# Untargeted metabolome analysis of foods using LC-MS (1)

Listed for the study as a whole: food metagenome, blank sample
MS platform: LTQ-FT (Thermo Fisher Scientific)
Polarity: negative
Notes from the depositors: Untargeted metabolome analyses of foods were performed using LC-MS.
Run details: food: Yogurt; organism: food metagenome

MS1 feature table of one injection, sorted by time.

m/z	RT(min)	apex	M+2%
829.398	41.08	4.7e4	-
883.420	41.12	7.4e4	11
1096.553	41.16	9.1e4	17
1269.609	41.20	6.6e4	-
758.383	41.24	2.7e5	5
1101.990	41.28	7.2e4	-
1018.541	41.28	4.4e4	-
682.830	41.32	1.4e5	-
727.361	41.36	7.5e4	-
1366.670	41.36	7.1e4	28
878.887	41.36	6.7e4	-
1455.733	41.40	2.9e5	39
713.383	41.40	8.5e4	5
1239.148	41.48	1.6e5	-
1216.147	41.48	1.1e5	-
852.444	41.48	4.2e4	-
1077.594	41.52	3.4e5	18
1204.570	41.52	7.2e4	16
874.448	41.80	2.6e5	7
813.425	41.80	5.0e4	9
1090.524	41.80	4.3e4	15
1104.550	41.84	1.1e5	15
1251.069	41.97	7.5e4	-
1221.688	42.01	2.2e5	22
1217.622	42.01	8.1e4	22
1444.243	42.04	1.8e5	3
1088.579	42.04	1.3e5	19
1444.745	42.04	1.1e5	-
1466.245	42.04	4.9e4	-
935.489	42.08	2.7e5	-
958.490	42.08	2.5e5	-
989.542	42.08	6.9e4	12
753.414	42.12	1.9e6	6
1443.242	42.15	1.2e5	-
969.524	42.19	1.3e6	11
1085.572	42.23	4.8e4	-
400.174	42.23	4.4e4	-
961.436	42.34	6.9e5	-
1000.027	42.38	9.0e4	-
1023.029	42.38	5.4e4	-
1112.574	42.38	5.2e4	17
999.515	42.38	4.4e4	-
799.880	42.42	8.9e4	-
812.450	42.61	4.4e5	7
923.518	42.61	4.0e5	10
859.454	42.68	1.1e6	8
1338.686	42.68	3.3e5	29
516.303	43.01	1.3e6	2
1033.614	43.01	5.9e4	15
941.493	43.08	4.0e6	13
809.478	43.08	7.7e4	8
881.452	43.12	4.2e5	-
926.468	43.12	4.5e4	-
904.454	43.16	5.8e5	-
947.490	43.16	2.2e5	-
899.441	43.16	4.6e4	-
1054.542	43.39	4.9e4	15
1134.655	43.57	6.2e6	24
785.420	43.57	1.3e5	8
1134.608	43.61	9.1e4	10
1134.582	43.61	4.8e4	8
976.548	43.69	4.3e5	14
633.362	43.73	5.7e4	5
1107.560	43.90	1.8e5	19
999.495	43.95	7.7e4	20
1368.712	44.12	5.5e4	-
671.352	44.18	1.3e6	5
1088.556	44.22	2.0e6	20
1031.523	44.22	4.9e5	14
928.564	44.22	1.3e5	11
992.030	44.26	8.7e5	-
1015.033	44.26	5.2e5	-
1037.048	44.26	5.0e4	-
1010.021	44.26	4.6e4	-
1096.614	44.42	4.1e5	17
1050.610	44.42	1.9e5	14
804.393	44.46	2.1e5	9
1102.559	44.46	1.1e5	17
1262.132	44.46	7.2e4	-
566.283	44.60	8.8e4	3
1096.562	44.84	4.6e4	-
930.529	44.98	7.2e4	14
1217.634	45.03	5.8e4	22
916.460	45.08	9.7e4	10
1098.558	45.19	6.4e5	17
1023.550	45.19	3.9e5	16
1398.691	45.37	8.3e4	-
1039.493	45.44	5.3e4	19
1195.684	45.48	8.2e6	23
1149.680	45.48	2.5e6	22
1185.660	45.48	2.0e5	49
1239.714	45.48	1.7e5	21
1212.678	45.48	1.2e5	24
807.454	45.52	4.7e4	-
1050.539	45.65	8.2e4	17
802.950	45.65	5.1e4	-
825.953	45.65	4.2e4	-
776.419	45.80	5.6e4	7
972.538	45.84	3.0e6	14
800.504	45.87	1.3e5	9
1142.654	45.93	7.9e5	15
936.494	45.93	5.3e4	16
914.545	45.97	1.1e6	11
793.410	45.97	4.7e4	9
1082.588	46.01	1.2e5	18
1015.525	46.43	3.2e6	12
855.399	46.50	1.2e5	10
1018.533	46.50	7.4e4	-
1171.613	46.57	5.4e4	-
833.439	46.73	6.6e5	7
1041.644	46.84	4.6e5	15
1155.687	46.87	1.1e6	19
1211.644	46.90	1.8e5	23
1201.636	47.00	8.3e5	19
1298.675	47.15	5.8e5	28
985.536	47.24	4.6e4	14
1364.704	47.47	6.6e4	30
752.397	47.51	1.1e5	8
1257.684	47.55	1.5e5	25
843.497	47.59	2.6e5	9
884.449	47.63	1.2e5	-
960.481	47.63	9.3e4	15
861.448	47.63	7.1e4	-
390.239	47.71	3.0e5	2
781.485	47.71	2.3e5	9
1093.592	47.75	1.2e5	21
1201.672	47.79	1.2e5	25
939.017	48.10	3.5e5	-
962.019	48.10	2.5e5	-
957.005	48.10	4.6e4	-
923.558	48.17	8.9e5	11
461.276	48.21	1.9e6	2
524.272	48.21	7.3e4	-
1025.575	48.29	3.5e5	14
1027.628	48.60	6.9e4	16
903.459	48.64	8.4e5	10
624.340	48.68	5.6e4	6
1018.562	48.85	9.2e5	-
995.560	48.85	7.9e5	-
1353.701	48.85	5.1e5	33
1013.551	48.85	6.1e4	-
1040.577	48.85	4.9e4	-
946.523	49.26	7.2e4	12
1011.025	49.46	6.0e4	-
1254.181	49.50	5.0e5	-
1377.232	49.50	1.4e5	-
1286.182	49.61	8.4e4	-
1215.645	49.68	2.8e5	23
1314.758	49.68	2.0e5	29
1041.565	49.75	6.1e5	-
1428.801	49.75	4.2e5	33
889.464	49.75	3.3e5	-
1164.620	49.75	3.1e5	-
1006.562	49.84	4.4e5	14
1061.534	49.84	5.4e4	19
1075.105	50.00	6.2e5	-
1052.103	50.00	4.1e5	-
1097.120	50.00	5.3e4	-
1119.609	50.00	5.1e4	21
1190.645	50.04	2.4e5	23
932.453	50.24	6.6e5	10
1109.587	50.70	4.7e4	18
1491.297	51.24	6.0e4	-
1369.171	51.42	4.4e4	-
1369.237	51.64	1.6e6	-
1278.185	51.64	7.7e5	-
1050.533	51.64	7.5e5	20
1179.149	51.68	1.5e5	-
1184.158	51.72	2.8e6	-
1161.158	51.72	1.7e6	-
1192.658	51.72	5.5e4	-
1184.609	51.72	4.9e4	-
1206.173	51.79	1.4e5	-
1156.621	52.01	1.8e6	-
1174.613	52.05	5.5e4	-
1157.576	52.05	4.8e4	-
1360.256	52.24	5.8e4	-
654.325	52.27	1.4e5	5
1147.642	52.87	6.6e4	-
1045.537	53.43	1.7e6	20
1197.599	54.87	6.4e4	25
377.070	56.48	5.0e4	3
464.301	61.00	5.3e4	2
407.280	68.68	4.4e4	3
251.071	72.93	1.3e6	-
251.071	73.06	2.7e6	-
1060.217	73.06	1.8e5	26
854.144	73.06	5.9e4	14
844.115	73.06	5.4e4	22
251.071	73.13	3.2e6	1
503.150	73.13	6.9e4	6
252.075	73.53	4.4e4	-
251.071	73.66	2.1e5	-
299.259	100.98	4.3e4	-
315.254	101.52	4.9e4	-
315.254	101.79	8.1e4	1
299.259	102.23	8.4e4	-
299.259	102.50	1.4e5	1
707.533	102.59	6.1e4	-
453.271	102.96	6.5e4	-
407.266	102.96	5.3e4	5
443.243	103.37	8.0e4	34
336.859	105.17	8.7e5	1
628.719	105.17	5.6e5	6
482.789	105.17	4.7e5	4
774.649	105.17	1.6e5	16
626.724	105.17	1.3e5	2
480.794	105.17	7.6e4	2
334.863	105.17	7.5e4	4
190.928	105.17	5.5e4	-
554.719	105.17	5.2e4	-
920.581	105.17	5.1e4	21
